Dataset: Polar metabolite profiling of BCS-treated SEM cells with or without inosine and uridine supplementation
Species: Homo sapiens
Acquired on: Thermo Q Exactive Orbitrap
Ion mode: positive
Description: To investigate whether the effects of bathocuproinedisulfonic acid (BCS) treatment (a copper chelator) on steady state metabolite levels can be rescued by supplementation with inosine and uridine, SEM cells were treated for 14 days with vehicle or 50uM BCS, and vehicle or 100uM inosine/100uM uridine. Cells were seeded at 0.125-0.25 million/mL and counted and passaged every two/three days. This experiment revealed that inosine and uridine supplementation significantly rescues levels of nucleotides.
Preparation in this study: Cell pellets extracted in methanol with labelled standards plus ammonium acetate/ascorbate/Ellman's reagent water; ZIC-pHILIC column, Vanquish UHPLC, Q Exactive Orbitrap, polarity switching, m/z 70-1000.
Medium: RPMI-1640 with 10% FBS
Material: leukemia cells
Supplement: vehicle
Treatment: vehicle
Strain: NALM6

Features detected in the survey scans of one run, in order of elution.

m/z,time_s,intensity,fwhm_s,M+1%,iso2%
177.119,844,6.8e4,31,-,-
122.084,844,6.2e4,33,-,-
185.120,845,1.5e5,19,-,-
118.090,845,4.8e4,13,-,-
175.139,845,4.8e4,14,-,-
207.109,846,1.5e5,23,-,-
175.182,847,2.1e5,20,-,-
252.163,847,6.7e4,12,-,-
159.096,847,6.3e4,30,-,-
137.071,847,5.3e4,26,-,-
221.003,847,4.5e4,84,-,-
827.921,848,2.0e5,5,-,-
175.135,848,8.0e4,16,-,-
229.091,848,5.6e4,24,-,-
168.065,848,5.1e4,31,-,-
159.157,848,4.5e4,84,-,-
175.131,849,9.9e4,37,-,-
367.093,849,6.4e4,168,-,-
322.295,849,4.8e4,88,-,-
119.085,851,1.9e5,12,-,-
621.067,852,1.3e5,20,-,-
712.076,852,7.5e4,6,-,-
712.149,852,5.9e4,32,-,-
709.647,853,2.1e5,14,-,-
712.361,853,8.3e4,12,-,-
443.304,853,4.7e4,29,-,-
714.643,854,6.9e4,5,-,-
706.224,854,5.3e4,8,-,-
623.443,855,5.4e4,12,-,-
119.085,858,1.8e5,5,-,-
526.104,860,6.7e4,45,-,-
262.050,861,5.7e4,122,-,-
119.085,863,1.6e5,7,-,-
710.792,864,6.9e4,14,-,-
706.081,864,6.4e4,33,-,-
621.819,864,4.7e4,18,-,-
189.135,865,1.8e5,29,-,-
712.219,865,5.4e4,7,-,-
706.224,866,4.6e4,10,-,-
118.089,871,6.2e4,13,-,-
119.085,872,1.9e5,7,-,-
993.305,874,5.8e4,82,-,-
175.059,874,4.5e4,13,-,-
175.113,881,7.4e4,10,-,-
119.086,883,1.8e5,19,-,-
621.819,886,7.2e4,28,-,-
714.642,886,6.8e4,13,-,-
191.164,886,4.5e4,52,-,-
828.757,887,6.5e4,47,-,-
621.944,890,7.4e4,10,-,-
618.198,892,9.6e4,7,-,-
160.076,893,1.1e5,90,-,-
712.219,893,6.6e4,19,-,-
118.090,893,4.8e4,60,-,-
712.076,894,7.4e4,28,-,-
766.930,894,5.9e4,7,-,-
828.256,895,1.5e5,86,-,-
706.225,896,6.1e4,29,-,-
617.697,898,4.7e4,19,-,-
119.085,899,1.7e5,8,-,-
147.076,901,5.2e4,162,-,-
450.930,902,1.4e5,19,-,-
711.935,902,5.1e4,19,-,-
434.956,904,1.6e5,19,-,-
430.000,905,3.0e5,20,19,-
456.938,905,9.5e4,19,-,-
617.947,906,1.1e5,17,-,-
828.756,906,4.7e4,8,-,-
714.725,907,5.7e4,14,-,-
712.219,908,6.9e4,11,-,-
400.887,911,5.1e4,173,-,-
219.057,911,4.6e4,175,-,-
621.818,912,9.3e4,14,-,-
993.506,922,7.0e4,24,-,-
134.056,923,1.1e5,53,-,-
828.590,924,9.6e4,21,-,-
278.211,924,4.8e4,152,-,-
233.077,925,5.5e4,149,-,-
118.091,927,4.6e4,40,-,-
116.045,928,1.1e5,53,-,-
310.310,928,5.7e4,145,-,-
803.953,930,6.0e4,28,-,-
706.081,931,6.9e4,10,-,-
798.997,936,2.1e5,29,36,-
294.115,937,4.9e4,152,-,-
712.077,941,5.5e4,65,-,-
202.997,941,4.5e4,194,-,-
800.996,942,5.4e4,29,-,-
396.915,946,5.5e4,190,-,-
262.888,947,5.6e4,251,-,-
618.323,952,6.9e4,30,-,-
712.220,952,5.1e4,12,-,-
232.093,954,8.2e4,134,-,-
706.368,954,4.7e4,25,-,-
322.910,958,5.5e4,187,-,-
224.979,959,7.0e4,208,-,-
712.363,959,4.8e4,16,-,-
712.220,963,6.1e4,8,-,-
180.175,966,4.6e4,173,-,-
230.027,968,4.6e4,151,-,-
